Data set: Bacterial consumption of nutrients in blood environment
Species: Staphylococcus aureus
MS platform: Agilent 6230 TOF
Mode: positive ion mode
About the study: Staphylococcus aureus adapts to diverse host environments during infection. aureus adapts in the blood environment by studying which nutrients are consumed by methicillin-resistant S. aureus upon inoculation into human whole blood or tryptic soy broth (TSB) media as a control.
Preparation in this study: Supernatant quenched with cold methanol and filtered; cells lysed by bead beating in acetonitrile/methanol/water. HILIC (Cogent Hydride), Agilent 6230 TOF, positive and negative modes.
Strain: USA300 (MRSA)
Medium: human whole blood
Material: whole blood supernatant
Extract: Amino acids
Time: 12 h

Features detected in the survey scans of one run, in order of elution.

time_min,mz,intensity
4.65,466.343,7.5e3
4.65,416.299,6.5e3
4.67,168.119,1.8e4
4.67,363.033,1.1e4
4.67,369.260,8.3e3
4.67,733.552,7.5e3
4.69,341.052,3.2e4
4.69,268.109,2.0e4
4.69,90.091,1.8e4
4.69,108.042,1.7e4
4.69,349.181,1.3e4
4.70,99.000,1.2e4
4.70,517.367,6.5e3
4.72,269.112,1.5e4
4.72,92.071,1.4e4
4.72,218.153,8.2e3
4.72,130.090,7.6e3
4.72,339.200,6.9e3
4.72,614.141,6.5e3
4.74,111.064,2.3e4
4.74,823.302,1.4e4
4.74,381.203,7.2e3
4.74,407.330,7.1e3
4.74,158.964,7.1e3
4.75,197.120,3.1e4
4.75,147.072,2.7e4
4.75,242.020,7.4e3
4.77,82.034,3.4e4
4.77,108.079,1.2e4
4.77,564.361,1.0e4
4.77,314.225,1.0e4
4.77,569.322,9.3e3
4.77,421.239,8.2e3
4.77,702.526,6.6e3
4.79,218.076,1.4e4
4.79,193.098,9.2e3
4.79,931.599,7.7e3
4.79,474.111,7.6e3
4.79,613.340,7.5e3
4.79,351.333,7.2e3
4.79,136.071,6.7e3
4.79,264.174,6.7e3
4.79,400.144,6.6e3
4.79,177.144,6.5e3
4.80,215.068,3.2e4
4.80,269.030,2.1e4
4.80,232.086,1.6e4
4.80,335.038,1.1e4
4.80,325.098,1.0e4
4.80,149.019,7.4e3
4.80,211.114,6.4e3
4.82,120.091,3.7e4
4.82,178.127,2.5e4
4.82,440.229,2.3e4
4.82,605.145,1.4e4
4.82,293.169,8.9e3
4.82,356.153,7.5e3
4.82,608.391,7.2e3
4.82,488.355,7.0e3
4.82,351.187,6.9e3
4.84,212.144,2.0e4
4.84,215.129,1.7e4
4.84,80.047,1.1e4
4.84,176.142,8.5e3
4.84,416.307,8.3e3
4.84,924.015,7.8e3
4.84,260.166,6.7e3
4.85,225.138,1.8e4
4.85,1118.470,1.7e4
4.85,358.984,1.4e4
4.85,472.113,1.2e4
4.85,161.034,1.1e4
4.85,169.092,1.1e4
4.85,1096.496,9.5e3
4.85,202.065,7.1e3
4.85,575.482,6.6e3
4.85,236.138,6.5e3
4.85,470.357,6.5e3
4.87,273.174,1.1e4
4.87,541.239,1.0e4
4.87,422.305,8.8e3
4.87,702.519,6.6e3
4.89,428.375,2.9e4
4.89,450.360,1.4e4
4.89,478.324,9.3e3
4.89,465.241,8.0e3
4.89,62.060,7.9e3
4.89,319.227,7.5e3
4.90,448.345,3.3e4
4.90,81.988,1.5e4
4.90,429.373,1.1e4
4.90,407.337,8.2e3
4.90,543.171,8.0e3
4.90,312.219,7.1e3
4.92,155.056,1.7e4
4.92,521.179,1.5e4
4.92,368.428,1.5e4
4.92,376.181,1.4e4
4.92,539.390,1.2e4
4.92,344.235,1.1e4
4.92,399.192,1.0e4
4.92,125.064,9.7e3
4.92,222.113,8.0e3
4.92,339.195,7.3e3
4.92,432.283,7.1e3
4.92,636.414,7.0e3
4.92,470.363,6.8e3
4.94,322.194,1.1e4
4.94,433.213,8.8e3
4.94,430.165,8.2e3
4.94,1045.399,7.2e3
4.94,505.203,6.9e3
4.94,149.126,6.8e3
4.95,221.097,3.2e4
4.95,449.243,3.1e4
4.95,283.046,2.8e4
4.95,406.335,2.6e4
4.95,411.052,1.3e4
4.95,300.290,1.1e4
4.95,413.308,1.0e4
4.95,463.212,1.0e4
4.95,421.251,7.9e3
4.95,202.068,6.7e3
4.97,133.134,2.8e4
4.97,104.106,1.5e4
4.97,408.312,1.1e4
4.97,476.325,1.1e4
4.97,497.252,8.5e3
4.97,398.330,8.5e3
4.97,305.029,8.2e3
4.97,533.402,7.1e3
4.97,177.141,7.0e3
4.97,430.314,6.6e3
4.99,250.181,9.5e3
4.99,385.167,9.4e3
4.99,237.099,8.8e3
4.99,235.144,8.7e3
4.99,466.330,8.5e3
4.99,296.146,8.2e3
4.99,329.052,7.3e3
4.99,400.138,7.1e3
5.00,422.309,1.1e4
5.00,402.355,1.1e4
5.00,136.125,1.1e4
5.00,465.232,7.8e3
5.00,447.166,7.1e3
5.00,230.250,6.7e3
5.02,553.374,3.3e4
5.02,311.134,2.1e4
5.02,142.100,1.4e4
5.02,541.248,1.1e4
5.02,148.131,9.9e3
5.02,507.225,9.5e3
5.02,578.381,9.0e3
5.02,318.233,7.4e3
5.04,293.172,9.0e3
5.04,403.216,6.8e3
5.04,573.133,6.7e3
5.05,287.073,3.6e4
5.05,350.131,2.0e4
5.05,302.308,1.6e4
5.05,367.158,1.3e4
5.05,309.053,1.1e4
5.05,296.158,8.0e3
5.05,795.588,7.6e3
5.05,348.184,7.2e3
5.05,469.189,7.2e3
5.05,405.117,7.1e3
5.07,188.126,3.3e4
5.07,328.288,3.0e4
5.07,832.582,2.7e4
5.07,312.120,1.6e4
5.07,305.171,1.3e4
5.07,272.262,1.2e4
5.07,204.039,1.2e4
5.07,790.577,1.1e4
5.07,820.538,9.8e3
5.07,344.146,8.9e3
5.07,772.593,8.8e3
5.07,389.137,8.2e3
5.07,249.066,8.1e3
5.07,746.571,7.6e3
5.07,107.048,7.4e3
5.09,175.075,3.6e4
5.09,680.489,3.4e4
5.09,624.371,2.1e4
5.09,227.083,1.6e4
5.09,834.599,1.3e4
5.09,370.175,1.2e4
5.09,253.122,1.2e4
5.09,744.583,1.1e4
5.09,229.089,1.1e4
5.09,532.414,1.1e4
5.09,549.422,9.1e3
5.09,334.165,8.3e3
5.09,586.279,7.6e3
5.09,632.201,6.8e3
5.10,192.088,3.0e4
5.10,226.146,2.7e4
5.10,768.586,2.1e4
